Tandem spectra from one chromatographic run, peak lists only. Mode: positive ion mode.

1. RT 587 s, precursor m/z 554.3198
     mass      Int.
 552.4038       100
 417.7415        86
 362.9230        85
 543.3827        69
 551.8987        68
 138.1046        59
 229.1401        57
 370.9721        50
 536.1719        50
 537.0001        49
 543.8683        49
 358.2662        46
 417.2264        46
 254.1455        45
 492.2365        45
 538.2804        45
 226.9469        44
 509.9925        44
 552.3207        44
 490.2599        43
 298.2122        42
 303.9352        42

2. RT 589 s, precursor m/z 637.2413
     mass      Int.
 559.2661       100
 560.2744        51
 619.2949        38
 588.2628        33
 587.2625        23
 362.9286        21
 549.2916        20
 620.2910        20
 476.2424        20
 561.2664        19
 503.2368        19
 473.2279        17
 572.2589        16
 459.2046        14
 486.2041        14
 499.2129        14
 158.9656        13
 430.9203        13
 635.1393        13
 531.2609        13
 516.2312        12
 606.2770        12

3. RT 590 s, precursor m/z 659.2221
     mass      Int.
 642.2792       100
 600.2627        79
 615.2841        67
 495.2632        66
 162.0157        62
 599.2597        61
 628.2668        59
 540.2216        53
 572.2731        53
 589.4665        52
 327.0792        49
 246.1211        46
 566.3269        46
 312.3313        45
 357.6861        45
 266.9808        44
 439.2180        44
 571.2451        44
 629.2615        44
 348.2920        43
 498.8963        43
 524.8399        43

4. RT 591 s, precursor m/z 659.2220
     mass      Int.
 600.2692       100
 599.2679        73
 537.2184        60
 627.2570        56
 540.2081        46
 226.9559        44
 252.8770        38
 495.2662        37
 439.1992        36
 583.2715        35
 641.2858        33
 234.8948        31
 560.2944        30
 260.8853        29
 221.0000        28
 525.1992        28
 642.2410        28
 585.2458        27
 584.4178        27
 628.2635        27
 574.6998        26
 370.8649        26

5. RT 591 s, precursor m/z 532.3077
     mass      Int.
 529.3782       100
 177.1139        98
 334.1697        61
 231.1059        58
 395.2338        58
 254.1393        57
 386.2119        57
 398.9067        55
 125.1285        49
 165.1344        48
 236.0555        48
 529.8671        47
 530.5363        47
 221.0266        46
 530.3817        46
 273.1634        44
 508.2680        43
 279.1239        40
 521.3789        40
 329.2574        39
 244.9703        38
 530.4492        38

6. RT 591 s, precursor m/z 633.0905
     mass      Int.
 559.2709       100
 619.2903        72
 459.2170        38
 587.2644        33
 362.9243        25
 545.2545        24
 485.2326        23
 560.2799        21
 549.2823        19
 486.2418        16
 515.2523        15
 476.2205        15
 487.2501        14
 158.9651        14
 422.2385        14
 473.2390        14
 577.2778        14
 503.2472        14
 430.9125        13
 486.2056        13
 565.2856        12
 573.2629        12

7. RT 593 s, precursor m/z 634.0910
     mass      Int.
 559.2676       100
 619.2889        63
 430.9156        48
 226.9495        47
 560.2728        47
 362.9240        43
 503.2498        41
 587.2601        34
 545.2582        33
 549.2800        31
 515.2496        30
 158.9640        26
 532.2530        24
 485.2327        23
 474.2383        23
 588.2744        20
 499.9063        20
 518.2291        20
 522.2925        18
 137.0586        18
 318.8164        18
 477.2314        18

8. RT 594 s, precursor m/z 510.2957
     mass      Int.
 508.5775       100
 320.1755        34
 306.8996        33
 499.8590        29
 158.9631        22
 308.8914        21
 239.1082        18
 453.7867        16
 464.8030        16
 377.8975        16
 471.3791        16
 160.0758        16
 166.0899        16
 265.7918        16
 376.8728        16
 124.0819        15
 280.1690        15
 373.2107        15
 278.1536        15
 447.8927        15
 230.8910        15
 394.9963        15

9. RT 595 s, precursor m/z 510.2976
     mass      Int.
 508.5779       100
 306.8932        20
 499.3610        18
 442.8614        16
 374.8837        16
 496.3612        15
 144.0742        13
 373.2207        13
 380.7766        13
 496.0553        13
 507.8657        13
 444.8674        12
 450.4071        12
 371.1640        12
 226.9547        12
 446.1505        11
 500.3547        11
 443.6985        11
 469.3675        11
 316.8824        10
 441.2913        10
 508.6765        10

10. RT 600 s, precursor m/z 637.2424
     mass      Int.
 430.9160       100
 362.9307        99
 226.9493        62
 560.2707        39
 559.2621        32
 599.4268        31
 158.9678        30
 620.2953        28
 635.4995        27
 633.4115        26
 488.3441        25
 634.4488        25
 635.4460        24
 634.4031        21
 619.2902        21
 294.9404        20
 549.2819        20
 498.8998        20
 569.4288        20
 227.9642        19
 273.1269        19
 364.9265        19

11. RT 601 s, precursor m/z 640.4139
     mass      Int.
 637.3026       100
 638.3085        55
 559.2720        38
 599.4213        19
 638.3771        19
 600.4326        18
 560.2640        17
 235.1570        16
 619.5477        16
 525.3630        16
 634.4453        16
 329.2441        15
 368.2473        15
 588.2641        14
 619.2740        14
 133.0888        14
 226.9500        14
 311.2853        14
 362.9569        14
 447.1555        14
 605.3705        13
 624.4569        13

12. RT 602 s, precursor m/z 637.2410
     mass      Int.
 362.9265       100
 578.4713        90
 559.2682        80
 158.9653        74
 226.9497        66
 294.9418        60
 363.9322        52
 622.4698        51
 430.9104        49
 587.2604        49
 619.2947        47
 311.2943        44
 561.7932        44
 588.2757        43
 635.3932        40
 560.2649        40
 604.5187        40
 633.6234        39
 498.9087        38
 504.2378        37
 506.2098        37
 515.0934        37

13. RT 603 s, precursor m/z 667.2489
     mass      Int.
 566.2848       100
 504.2430        57
 549.2848        55
 503.2409        50
 567.2888        48
 495.2593        36
 575.2587        34
 663.4604        34
 551.2749        31
 576.2673        29
 623.3300        28
 550.2844        28
 522.3007        26
 521.2871        26
 649.3000        26
 593.2759        25
 421.2333        23
 362.9247        23
 451.2125        21
 650.3052        21
 422.2458        20
 466.2409        20

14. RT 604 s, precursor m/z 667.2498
     mass      Int.
 566.2873       100
 649.2988        78
 549.2817        76
 465.2253        75
 226.9530        65
 576.2632        65
 593.2762        59
 503.2467        56
 567.2939        56
 421.2438        51
 599.4224        48
 522.2947        47
 452.2255        44
 504.2474        43
 664.4648        42
 665.4545        42
 575.2630        39
 650.3040        38
 550.2839        38
 422.2430        38
 663.4495        38
 495.2604        35

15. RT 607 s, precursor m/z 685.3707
     mass      Int.
 683.4124       100
 683.5065        91
 226.9488        88
 294.9388        88
 465.2181        79
 502.8838        78
 620.4207        77
 617.9095        74
 635.0026        73
 664.4541        73
 158.9651        72
 223.0890        68
 544.2639        66
 682.3102        66
 177.0946        63
 388.8688        63
 405.1318        63
 426.3249        63
 508.4700        63
 522.6024        63
 635.7803        63
 486.6660        62

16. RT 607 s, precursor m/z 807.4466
     mass      Int.
 789.5038       100
 373.1087        67
 497.3116        65
 146.1167        56
 670.4244        55
 569.3301        53
 639.4263        49
 588.3066        46
 672.3969        44
 498.3082        43
 640.4128        42
 302.0894        41
 377.2673        41
 239.2365        40
 673.4074        37
 201.0354        36
 655.4033        35
 533.2771        35
 583.3353        34
 313.0848        33
 669.4191        32
 301.0898        32

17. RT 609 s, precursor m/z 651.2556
     mass      Int.
 559.2679       100
 560.2700        42
 587.2646        29
 499.2025        25
 633.3068        25
 588.2662        20
 486.2343        17
 477.2200        15
 474.2275        14
 515.2504        14
 460.2243        13
 517.2180        13
 473.2314        12
 408.2306        12
 550.2853        12
 634.3215        12
 551.2920        12
 579.2987        11
 549.2850        11
 503.2518        11
 622.2816        11
 430.9242        10

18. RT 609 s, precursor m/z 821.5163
     mass      Int.
 685.4352       100
 430.9308        84
 494.5552        81
 819.5803        81
 307.2412        75
 760.8610        68
 243.9497        67
 500.7660        64
 818.5373        64
 818.9435        64
 225.1952        61
 479.2952        61
 599.7476        60
 649.3789        60
 252.8698        57
 466.5603        57
 226.9528        55
 257.1502        55
 267.1145        55
 411.3871        55
 688.8236        55
 819.5358        55

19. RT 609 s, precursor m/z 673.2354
     mass      Int.
 599.2701       100
 443.2177        71
 538.2189        64
 336.9301        54
 655.2880        50
 656.3024        46
 118.9782        45
 627.2480        43
 628.2596        43
 362.9309        41
 601.2778        41
 226.9485        39
 589.3997        39
 584.2854        37
 671.3586        37
 387.2064        35
 583.2687        35
 553.9473        34
 507.7793        33
 583.3120        33
 637.4129        33
 213.1641        32

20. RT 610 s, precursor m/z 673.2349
     mass      Int.
 599.2600       100
 600.2637        88
 583.2662        83
 627.2573        63
 158.9620        54
 362.9214        51
 655.2887        48
 602.2833        46
 526.1969        46
 313.2747        44
 149.1329        40
 385.1679        40
 609.2474        40
 601.2768        38
 181.0178        36
 581.2122        35
 656.2953        33
 287.1925        33
 510.2338        33
 626.4506        33
 332.1893        32
 459.2278        31

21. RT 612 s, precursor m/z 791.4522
     mass      Int.
 226.9494       100
 496.2955        85
 789.5933        85
 536.2863        84
 497.3118        83
 597.3862        78
 442.8705        77
 388.8601        76
 294.9406        74
 430.9024        70
 333.1365        59
 560.0624        59
 362.9253        58
 682.8965        58
 485.3266        57
 511.4266        55
 279.1400        54
 424.9524        54
 431.9194        51
 456.8488        51
 498.3031        51
 307.9037        48

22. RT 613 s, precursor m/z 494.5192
     mass      Int.
 413.2549       100
 226.9548        55
 184.8974        50
 362.1936        44
 463.7731        43
 456.1700        42
 247.0524        41
 414.2773        41
  90.9738        39
 392.2906        39
 490.1140        39
 242.2821        36
 272.2230        36
 491.9313        36
 310.8799        36
 151.0765        34
 412.4205        34
 491.3336        34
 243.2812        33
 273.7984        33
 282.2383        33
 289.9210        33

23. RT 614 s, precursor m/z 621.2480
     mass      Int.
 561.2845       100
 562.2854        62
 533.2535        27
 593.2863        24
 461.2310        23
 505.2417        23
 594.2740        23
 563.2867        21
 459.2129        19
 462.2371        18
 460.2246        17
 473.2327        17
 619.4305        16
 447.2239        13
 474.2363        10
 547.2612        10
 592.2725        10
 404.2553         9
 534.2604         9
 434.2662         9
 543.2397         8
 269.2066         8

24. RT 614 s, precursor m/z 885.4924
     mass      Int.
 494.5639       100
 495.3000        71
 495.5678        49
 413.2674        23
 496.3098        15
 301.1394        10
 226.9497         9
 497.5818         7
 520.2380         6
 497.3047         5
 243.9461         5
 449.7688         5
 496.5802         5
 444.8684         5
 497.4742         5
 279.1768         4
 460.1195         4
 158.9605         4
 225.1350         4
 666.4454         4
 356.1403         4
 489.0482         4

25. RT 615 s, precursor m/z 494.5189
     mass      Int.
 226.9491       100
 294.9415        87
 413.2595        75
 242.2843        57
 362.9361        52
 492.5410        51
 453.7905        44
 213.8938        43
 414.2676        42
 288.9154        41
 220.0982        39
 447.0040        37
 240.2803        36
 219.2485        34
 294.2893        34
 319.7943        34
 270.3147        33
 190.8725        31
 415.8151        31
 201.0535        30
 450.4278        30
 471.8052        30

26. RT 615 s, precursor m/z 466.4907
     mass      Int.
 242.2873       100
 141.9556        75
 264.1780        75
 377.2166        75
 442.8180        75
 363.7158        72
 330.8447        71
 173.1145        70
 329.8606        70
 464.3803        68
 272.9954        64
 331.0221        64
 236.1340        61
 282.8139        61
 297.3637        61
 184.8948        58
 460.7006        57
 297.1955        55
 454.1021        54
 118.1111        52
 323.2243        52
 464.3463        52

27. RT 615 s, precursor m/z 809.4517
     mass      Int.
 807.5220       100
 681.4183        51
 497.3097        44
 761.4744        32
 569.3217        27
 226.9517        26
 721.4448        25
 682.4217        25
 680.4365        23
 414.2744        18
 679.4370        18
 146.1146        16
 762.4876        16
 722.4568        14
 158.9722        13
 127.0439        13
 413.2691        13
 583.3514        12
 789.5115        12
 343.1404        11
 498.3129        11
 723.4560        11

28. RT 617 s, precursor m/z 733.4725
     mass      Int.
 226.9498       100
 494.5739        50
 158.9651        44
 394.3595        41
 651.2410        41
 346.2111        38
 698.4811        38
 413.2620        37
 290.1585        37
 321.8623        37
 605.8998        35
 331.2141        34
 706.0189        34
 341.2659        33
 388.8449        33
 600.8392        33
 430.9086        33
 493.7965        33
 551.1533        33
 599.2935        33
  52.9542        32
 391.2902        32

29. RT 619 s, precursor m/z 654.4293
     mass      Int.
 651.3162       100
 652.3195        56
 559.2677        29
 226.9540        26
 636.4777        14
 560.2679        13
 633.3135        13
 634.3137        11
 652.4749        10
 637.4720        10
 542.3337         9
 257.1748         9
 473.2328         8
 354.2351         8
 346.3033         8
 396.2356         8
 592.4835         8
 577.3369         8
 635.3085         7
 383.2953         7
 605.2817         7
 370.3055         7

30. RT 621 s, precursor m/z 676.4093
     mass      Int.
 372.2473       100
 673.2976        33
 330.2380        30
 674.2911        18
 594.4744        14
 576.4469        13
 253.1595        13
 373.2486        12
 271.1568        12
 659.4682        12
 168.2103        11
 226.9549        11
 306.8989        10
 461.3075        10
 601.2831        10
 414.2546        10
 355.1832         9
 538.4140         9
 249.1438         9
 458.3538         9
 473.2346         9
 105.0036         8

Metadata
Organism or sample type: Cyanobacteria
MS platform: maXis
Preparation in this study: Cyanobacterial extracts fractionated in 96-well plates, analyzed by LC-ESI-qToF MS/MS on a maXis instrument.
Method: LC-ESI-qToF MS/MS, maXis
Data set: Cyanobacteria
